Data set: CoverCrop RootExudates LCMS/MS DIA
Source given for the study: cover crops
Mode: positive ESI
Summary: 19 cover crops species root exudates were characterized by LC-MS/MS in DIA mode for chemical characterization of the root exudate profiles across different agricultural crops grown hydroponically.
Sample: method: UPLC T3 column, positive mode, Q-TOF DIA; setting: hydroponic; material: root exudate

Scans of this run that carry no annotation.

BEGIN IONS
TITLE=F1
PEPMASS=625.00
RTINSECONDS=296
69.045 253
91.055 55
114.092 62
133.087 69
151.123 615
152.126 59
233.202 999
234.205 170
361.220 57
365.194 107
384.204 141
389.179 81
450.293 122
549.361 62
553.319 102
567.299 62
569.313 58
613.339 47
END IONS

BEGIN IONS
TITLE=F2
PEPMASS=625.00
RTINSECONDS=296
69.045 235
91.054 57
114.092 68
115.055 51
151.123 589
152.126 56
165.091 47
195.093 52
233.202 999
234.205 171
361.220 50
365.194 100
384.205 80
421.111 51
450.293 55
549.361 63
553.319 103
567.298 85
END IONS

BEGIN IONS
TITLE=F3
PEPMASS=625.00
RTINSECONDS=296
69.045 232
91.054 94
114.092 87
115.054 82
139.076 73
149.024 73
151.123 586
165.091 76
195.092 91
233.202 999
234.205 172
247.095 78
340.227 111
361.219 84
365.193 130
421.111 88
553.319 161
567.298 152
END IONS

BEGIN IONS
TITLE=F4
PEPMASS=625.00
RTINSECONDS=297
69.045 258
91.055 204
114.091 161
115.055 168
145.065 152
149.024 161
151.123 630
165.091 173
195.093 168
233.202 999
234.204 158
247.095 168
340.227 337
361.219 169
365.194 250
421.111 188
553.320 416
567.299 332
END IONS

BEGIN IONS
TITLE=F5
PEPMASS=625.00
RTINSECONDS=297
91.055 437
111.045 316
114.092 339
115.055 355
139.076 336
145.065 323
149.024 348
151.123 630
165.090 413
233.202 986
247.095 392
302.212 610
340.228 971
361.219 323
365.193 453
421.111 356
553.320 999
567.299 626
END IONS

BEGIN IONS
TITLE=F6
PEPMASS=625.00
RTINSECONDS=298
91.055 497
111.045 383
113.060 327
114.092 316
115.054 422
139.075 347
145.065 429
149.024 369
165.092 437
233.202 435
247.094 410
302.212 999
340.228 941
361.220 327
365.193 389
421.110 383
553.319 899
567.299 616
END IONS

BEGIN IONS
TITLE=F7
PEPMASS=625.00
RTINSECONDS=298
91.055 320
105.070 197
111.044 280
115.055 293
139.076 217
145.065 314
149.024 298
165.091 235
245.079 260
247.095 236
302.212 999
311.182 199
340.228 453
361.219 204
365.193 247
421.111 320
553.319 748
567.299 401
END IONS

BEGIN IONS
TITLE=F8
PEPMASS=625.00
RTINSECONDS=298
91.054 244
111.044 208
114.092 188
115.054 221
145.065 229
149.024 292
207.065 192
245.079 190
302.212 824
303.215 150
311.182 165
340.228 218
361.219 175
365.193 250
421.111 325
553.319 999
554.322 226
567.299 340
END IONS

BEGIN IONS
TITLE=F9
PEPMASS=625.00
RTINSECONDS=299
91.054 121
111.044 92
114.092 130
115.055 117
145.065 94
149.024 165
207.065 105
211.111 84
302.211 332
311.182 85
361.219 107
365.193 210
379.296 89
421.110 190
549.361 97
553.319 999
554.322 232
567.298 232
END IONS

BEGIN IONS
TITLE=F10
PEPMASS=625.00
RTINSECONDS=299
91.054 64
114.091 97
115.054 62
149.023 99
207.066 72
211.112 68
302.211 111
307.153 61
361.219 71
365.194 204
379.296 71
421.111 121
450.292 83
545.284 61
549.361 82
553.319 999
554.321 238
567.298 227
END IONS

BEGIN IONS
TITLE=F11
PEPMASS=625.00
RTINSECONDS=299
114.091 91
149.024 98
207.066 63
211.112 78
307.152 62
361.285 61
365.194 213
375.263 62
379.296 63
421.111 97
450.293 140
545.286 68
549.362 96
553.319 999
554.323 238
567.298 276
568.302 64
569.295 64
END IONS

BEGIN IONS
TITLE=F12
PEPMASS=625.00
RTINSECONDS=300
114.091 153
149.024 121
201.048 77
211.112 114
226.159 91
307.152 92
361.219 78
365.194 338
421.110 105
449.261 87
450.293 302
545.285 93
549.362 175
553.319 999
554.323 236
567.299 443
568.301 103
569.297 77
END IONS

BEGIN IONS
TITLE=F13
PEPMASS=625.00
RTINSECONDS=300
84.961 121
91.054 119
114.092 247
115.055 126
149.024 167
211.112 159
226.160 127
307.151 137
365.194 553
450.293 706
451.296 163
545.286 144
549.362 284
553.319 999
554.323 237
567.299 624
568.302 135
581.280 118
END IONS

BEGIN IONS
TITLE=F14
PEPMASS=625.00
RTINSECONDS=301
114.092 278
115.054 130
149.024 182
196.112 136
201.048 128
211.112 190
307.152 147
312.195 130
314.212 456
365.193 595
406.215 156
450.293 881
451.297 203
545.287 128
549.361 183
553.319 999
554.323 243
567.298 530
END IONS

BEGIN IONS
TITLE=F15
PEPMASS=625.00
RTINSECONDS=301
91.054 97
114.092 197
115.054 98
149.024 131
196.112 121
204.175 98
211.112 118
307.152 105
312.196 148
314.212 652
315.214 128
365.194 516
406.217 182
450.293 527
451.296 124
553.319 999
554.323 237
567.299 385
END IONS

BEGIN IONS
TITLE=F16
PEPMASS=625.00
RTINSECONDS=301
114.092 164
149.024 150
196.113 91
204.175 114
207.065 98
307.152 110
312.195 107
314.211 551
315.214 115
365.194 467
406.216 201
421.111 106
450.293 254
553.319 999
554.322 246
563.373 100
567.298 328
569.304 108
END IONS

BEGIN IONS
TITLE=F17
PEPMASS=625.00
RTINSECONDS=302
114.092 150
133.088 140
149.024 200
204.175 94
207.065 127
229.048 99
307.152 100
314.212 312
365.193 378
406.217 270
421.110 136
450.294 120
553.319 999
554.322 240
563.376 137
567.299 308
569.306 121
613.339 88
END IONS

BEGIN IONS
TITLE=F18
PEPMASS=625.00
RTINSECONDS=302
114.092 160
133.088 150
149.024 291
207.066 181
229.048 144
307.152 116
314.211 135
365.193 388
366.197 82
406.217 390
406.718 129
421.111 205
553.319 999
554.322 245
563.377 229
567.298 332
569.307 137
613.338 109
END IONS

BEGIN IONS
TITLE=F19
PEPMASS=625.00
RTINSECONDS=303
114.091 241
133.088 194
149.024 605
207.066 398
229.048 323
307.152 180
356.221 156
365.193 600
406.217 470
406.718 157
421.110 395
553.319 999
554.322 219
563.377 559
564.379 165
567.298 498
569.307 164
613.338 135
END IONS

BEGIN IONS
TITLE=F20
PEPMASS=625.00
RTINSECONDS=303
114.092 295
121.029 216
133.087 140
149.023 999
201.048 143
207.066 628
229.048 615
307.151 188
356.221 250
365.193 705
366.198 142
406.217 285
421.111 653
437.262 164
553.319 558
563.377 689
564.381 213
567.298 498
END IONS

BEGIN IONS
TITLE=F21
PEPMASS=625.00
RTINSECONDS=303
114.092 258
121.028 220
149.023 999
207.065 653
227.106 133
229.048 615
307.151 202
343.137 143
356.221 274
365.194 623
421.110 694
422.113 124
437.260 162
553.317 173
563.377 525
564.381 148
567.298 288
597.344 156
END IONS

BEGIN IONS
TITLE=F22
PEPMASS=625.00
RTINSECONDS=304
114.091 261
121.028 215
149.023 999
207.065 700
227.107 153
229.047 574
307.151 265
343.137 189
356.222 308
365.193 875
366.197 163
375.264 155
405.244 135
421.110 738
476.371 147
563.375 458
567.297 201
597.344 224
END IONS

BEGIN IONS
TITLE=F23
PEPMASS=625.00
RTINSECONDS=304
114.092 284
121.028 170
149.024 797
207.066 564
227.107 162
229.048 480
307.151 267
343.138 221
347.183 140
356.223 247
365.193 999
366.198 170
375.263 186
421.111 650
563.376 436
567.298 176
597.347 213
611.324 151
END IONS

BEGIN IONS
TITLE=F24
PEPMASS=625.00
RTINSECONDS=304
114.092 316
149.023 778
207.066 560
227.107 203
229.047 550
307.152 238
308.200 192
340.227 210
343.137 245
356.222 214
365.193 999
366.196 183
375.264 234
421.110 852
563.377 612
567.297 204
597.345 271
611.325 245
END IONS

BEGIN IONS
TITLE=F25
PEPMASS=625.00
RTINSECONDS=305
114.092 341
149.023 718
207.066 545
227.107 205
229.047 514
308.201 206
340.226 226
343.137 197
365.193 654
421.110 999
422.115 185
433.204 181
444.347 187
563.377 963
564.380 280
567.297 200
597.344 348
611.323 269
END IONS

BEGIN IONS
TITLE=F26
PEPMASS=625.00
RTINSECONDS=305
91.054 110
112.112 112
114.092 214
149.024 447
207.065 322
227.107 145
229.048 318
340.228 159
365.193 256
405.245 127
421.110 661
433.204 168
444.346 128
563.377 999
564.379 284
567.296 134
597.346 288
611.325 192
END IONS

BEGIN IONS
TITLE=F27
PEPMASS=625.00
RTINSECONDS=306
114.092 185
149.023 329
207.065 269
227.107 130
229.047 247
311.182 120
340.227 134
365.193 149
405.245 106
421.110 451
433.204 206
536.330 98
563.377 999
564.380 294
567.299 95
597.345 202
611.324 178
621.382 98
END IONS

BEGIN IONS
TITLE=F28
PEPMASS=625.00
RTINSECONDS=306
114.092 221
149.023 380
207.065 342
227.106 135
229.047 397
311.182 159
314.212 364
340.227 184
365.193 149
405.245 127
421.110 493
433.204 293
536.330 133
563.377 999
564.379 301
597.345 359
611.324 224
621.383 177
END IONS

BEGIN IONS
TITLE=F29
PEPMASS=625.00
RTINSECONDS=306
114.092 162
149.023 395
207.065 316
227.106 121
229.048 386
314.212 999
315.214 209
340.227 128
354.189 115
405.245 113
421.111 387
433.204 177
563.377 735
564.381 210
597.345 525
598.349 137
611.325 186
621.383 165
END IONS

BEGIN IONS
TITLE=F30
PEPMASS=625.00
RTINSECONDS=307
114.091 91
149.024 257
207.065 186
227.107 61
229.048 219
296.200 105
314.211 999
315.215 213
340.228 74
354.189 70
405.246 67
421.111 202
563.377 462
564.381 137
597.345 530
598.349 148
611.324 112
621.382 68
END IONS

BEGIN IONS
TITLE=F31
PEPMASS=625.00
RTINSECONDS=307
114.092 97
149.024 272
207.065 172
227.107 65
229.048 183
296.200 92
314.212 999
315.214 204
354.188 73
405.245 71
421.110 175
428.230 68
563.377 579
564.380 178
597.345 833
598.349 229
611.324 140
613.324 66
END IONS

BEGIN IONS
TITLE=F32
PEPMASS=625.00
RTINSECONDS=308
114.092 106
121.029 81
149.024 361
207.065 199
229.048 190
314.212 670
315.214 138
354.188 90
421.110 174
428.229 108
450.292 88
536.330 94
563.377 631
564.380 196
597.345 999
598.349 256
611.325 191
613.325 78
END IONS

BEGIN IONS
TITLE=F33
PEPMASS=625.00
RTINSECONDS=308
114.092 147
121.029 128
133.088 104
149.024 529
207.066 289
229.048 257
314.212 389
354.189 144
421.110 241
428.231 243
450.293 216
536.331 140
563.378 911
564.380 267
597.346 999
598.350 262
611.325 301
613.329 111
END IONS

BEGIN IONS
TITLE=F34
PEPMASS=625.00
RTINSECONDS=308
114.092 170
121.029 140
133.088 136
149.023 550
207.066 270
229.049 222
314.211 139
354.188 181
365.193 150
421.110 279
428.230 446
428.731 160
450.293 441
563.377 999
564.380 289
597.346 715
598.348 189
611.325 342
END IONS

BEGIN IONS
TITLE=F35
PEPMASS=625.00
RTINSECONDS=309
114.091 197
149.023 502
207.065 231
311.182 177
354.189 215
365.193 213
405.244 166
421.110 316
428.230 568
428.731 203
450.293 779
451.295 181
563.377 999
564.380 277
597.345 679
598.349 191
611.324 363
613.334 149
END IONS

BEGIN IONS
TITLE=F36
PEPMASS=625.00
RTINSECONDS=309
114.092 241
149.023 397
207.065 185
311.183 214
354.188 200
365.193 283
405.246 191
421.111 324
428.231 434
428.731 153
450.294 999
451.296 224
563.377 950
564.381 280
589.310 165
597.345 872
598.349 256
611.325 372
END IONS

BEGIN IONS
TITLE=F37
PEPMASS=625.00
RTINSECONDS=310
114.091 217
149.023 226
207.065 111
311.183 155
354.189 138
365.193 293
405.244 140
421.111 182
428.236 287
450.293 609
451.297 131
474.357 150
563.377 754
564.380 216
589.310 147
597.345 999
598.348 276
611.325 337
END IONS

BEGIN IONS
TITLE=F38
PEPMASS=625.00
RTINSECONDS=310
114.091 159
149.024 153
226.159 105
311.181 78
354.189 81
365.193 223
405.246 100
428.241 187
442.210 109
450.294 229
474.357 147
479.153 101
563.378 474
564.381 144
589.310 106
597.345 999
598.350 276
611.325 268
END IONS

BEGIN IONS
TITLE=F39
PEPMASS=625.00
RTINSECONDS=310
114.092 120
149.024 124
226.159 116
238.158 66
312.195 75
365.194 131
405.245 74
428.242 118
442.210 72
450.294 67
474.357 84
479.153 99
563.377 251
564.380 71
589.311 76
597.345 999
598.349 266
611.324 244
END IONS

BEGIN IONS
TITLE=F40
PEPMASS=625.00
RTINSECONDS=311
114.092 138
149.023 157
201.048 72
207.066 74
226.159 146
238.159 109
312.195 71
365.195 84
405.246 80
428.244 79
463.325 83
479.152 117
563.376 147
589.313 80
597.346 999
598.349 248
611.324 301
612.328 79
END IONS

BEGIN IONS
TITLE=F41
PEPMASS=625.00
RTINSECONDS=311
114.092 240
149.023 275
207.066 137
226.159 318
238.159 232
305.101 123
312.195 113
354.189 129
458.362 132
460.376 170
463.324 138
479.154 200
563.377 138
589.310 121
597.345 999
598.348 250
611.324 466
612.327 127
END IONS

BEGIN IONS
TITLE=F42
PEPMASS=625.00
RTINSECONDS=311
91.055 261
114.091 530
149.024 652
207.066 320
226.159 873
238.158 587
265.107 298
269.095 301
305.100 290
354.189 314
402.337 283
421.110 260
458.362 252
460.377 619
479.153 424
563.375 258
597.346 999
611.324 842
END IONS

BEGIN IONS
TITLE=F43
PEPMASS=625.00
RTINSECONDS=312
114.092 589
149.024 622
207.066 360
226.159 999
238.158 655
265.107 350
269.093 375
305.100 259
354.189 315
402.336 479
421.111 301
460.378 952
461.381 251
479.152 370
563.374 357
597.344 338
604.404 286
611.324 536
END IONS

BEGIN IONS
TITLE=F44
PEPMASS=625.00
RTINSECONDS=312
91.054 214
114.092 505
149.024 402
207.066 312
226.159 780
238.159 540
265.108 254
269.093 299
331.209 229
402.337 468
421.111 192
444.347 202
460.378 999
461.381 254
479.152 235
563.377 506
604.402 302
611.324 255
END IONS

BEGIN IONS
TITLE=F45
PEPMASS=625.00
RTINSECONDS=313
91.054 229
114.092 604
149.024 398
207.066 272
226.159 959
238.159 566
265.108 260
331.209 339
402.337 406
444.346 318
460.377 912
461.382 231
479.153 255
563.377 999
564.380 276
604.404 340
604.905 251
611.323 232
END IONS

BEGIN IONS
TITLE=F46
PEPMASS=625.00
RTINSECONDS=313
91.055 181
114.091 440
149.024 307
207.066 176
226.160 742
227.106 179
227.168 185
238.158 404
331.209 355
444.347 267
460.375 337
474.357 185
479.153 185
563.377 999
564.380 285
604.403 303
604.905 203
611.325 193
END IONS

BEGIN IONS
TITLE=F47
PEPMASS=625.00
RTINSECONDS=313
114.092 457
149.024 276
207.066 174
226.159 599
227.107 222
238.158 317
308.223 162
331.209 449
340.228 171
444.346 185
450.244 318
474.357 198
479.153 177
563.377 999
564.380 290
604.401 326
604.905 216
611.324 221
END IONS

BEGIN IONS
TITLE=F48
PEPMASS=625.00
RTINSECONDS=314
114.092 408
149.024 245
207.066 175
226.159 463
227.107 252
238.159 255
263.126 195
331.210 491
449.266 157
450.244 516
450.744 205
474.357 158
479.154 179
563.377 999
564.381 273
604.404 381
604.905 256
611.324 252
END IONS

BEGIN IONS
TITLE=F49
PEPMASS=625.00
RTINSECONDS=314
114.092 353
133.087 226
149.024 210
226.159 327
227.107 205
238.159 191
263.127 181
331.209 383
449.268 172
450.244 774
450.745 345
479.153 175
550.347 159
563.377 999
564.381 298
604.403 370
604.906 265
611.324 201
END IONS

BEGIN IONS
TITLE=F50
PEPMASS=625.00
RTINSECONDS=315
114.091 331
133.087 255
149.023 241
207.066 166
226.158 270
227.107 174
238.159 180
331.209 416
449.267 208
450.244 968
450.745 399
479.152 178
550.346 170
563.377 999
564.380 282
604.403 335
604.904 248
611.324 161
END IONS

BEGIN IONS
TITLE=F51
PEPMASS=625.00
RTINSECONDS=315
114.091 415
133.087 283
149.024 336
207.066 221
226.159 312
238.159 213
331.209 831
449.268 258
450.244 905
450.744 364
479.154 260
550.347 223
563.377 999
564.380 278
604.403 505
604.906 310
611.325 216
619.391 244
END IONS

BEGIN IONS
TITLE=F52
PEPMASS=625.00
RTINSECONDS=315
114.092 347
133.088 213
149.023 318
207.065 208
224.143 177
226.158 269
238.159 199
296.201 660
331.209 999
409.284 530
449.269 201
450.243 417
477.231 263
479.152 268
563.376 481
604.403 382
604.904 256
619.390 175
END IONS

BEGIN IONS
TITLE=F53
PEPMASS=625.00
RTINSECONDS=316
114.092 174
149.024 167
182.144 205
207.066 139
226.159 126
280.207 170
290.212 144
296.201 999
297.205 236
308.223 238
331.210 648
409.285 775
410.288 221
464.223 129
477.231 164
479.153 198
563.377 124
604.403 175
END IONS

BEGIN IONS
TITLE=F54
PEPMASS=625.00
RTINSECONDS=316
114.092 111
139.088 77
149.024 112
182.144 240
207.066 89
226.159 77
280.206 200
290.212 192
296.201 999
297.204 224
308.222 314
331.210 465
364.263 127
409.285 965
410.288 267
464.222 85
479.152 170
604.403 101
END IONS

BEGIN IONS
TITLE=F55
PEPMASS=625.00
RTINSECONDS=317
114.091 91
139.088 77
149.024 88
182.144 248
207.066 83
238.159 68
280.206 191
290.212 225
296.201 799
297.204 177
308.222 375
309.226 74
331.209 431
364.263 115
409.285 999
410.288 274
479.152 163
604.402 69
END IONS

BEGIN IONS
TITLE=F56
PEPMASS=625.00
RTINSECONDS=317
114.092 130
149.023 109
182.144 252
207.066 106
226.159 83
238.159 121
280.206 199
290.211 260
296.201 625
297.204 132
308.222 428
331.209 590
332.212 83
335.127 104
364.264 130
409.285 999
410.288 283
479.153 194
END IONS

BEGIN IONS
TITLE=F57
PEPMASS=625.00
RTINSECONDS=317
114.092 171
149.024 134
182.144 195
207.066 137
226.159 133
229.047 98
238.159 226
280.206 152
290.211 217
296.201 395
308.222 343
331.209 999
332.213 151
335.126 185
409.285 733
410.288 209
479.152 248
563.377 103
END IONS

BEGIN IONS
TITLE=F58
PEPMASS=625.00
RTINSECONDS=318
114.091 158
149.023 122
207.066 125
226.159 131
238.159 228
265.107 82
296.201 115
308.223 133
331.209 999
332.213 165
335.126 181
340.228 192
409.284 283
410.287 82
418.305 83
456.347 86
479.153 235
563.377 168
END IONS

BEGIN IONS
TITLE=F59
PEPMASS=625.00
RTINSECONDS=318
114.092 168
149.023 115
207.066 120
226.159 127
238.159 232
265.107 88
331.209 999
332.213 157
335.125 217
340.227 322
341.234 94
409.283 88
418.304 151
456.346 103
479.152 257
550.347 72
563.376 260
564.380 78
END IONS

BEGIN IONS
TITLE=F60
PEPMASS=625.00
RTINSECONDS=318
114.092 198
149.024 121
207.065 127
226.159 133
238.159 256
265.108 108
331.209 999
332.214 161
335.126 314
340.228 515
341.233 146
418.304 239
456.346 96
464.309 100
479.152 348
536.332 95
563.378 446
564.381 131
END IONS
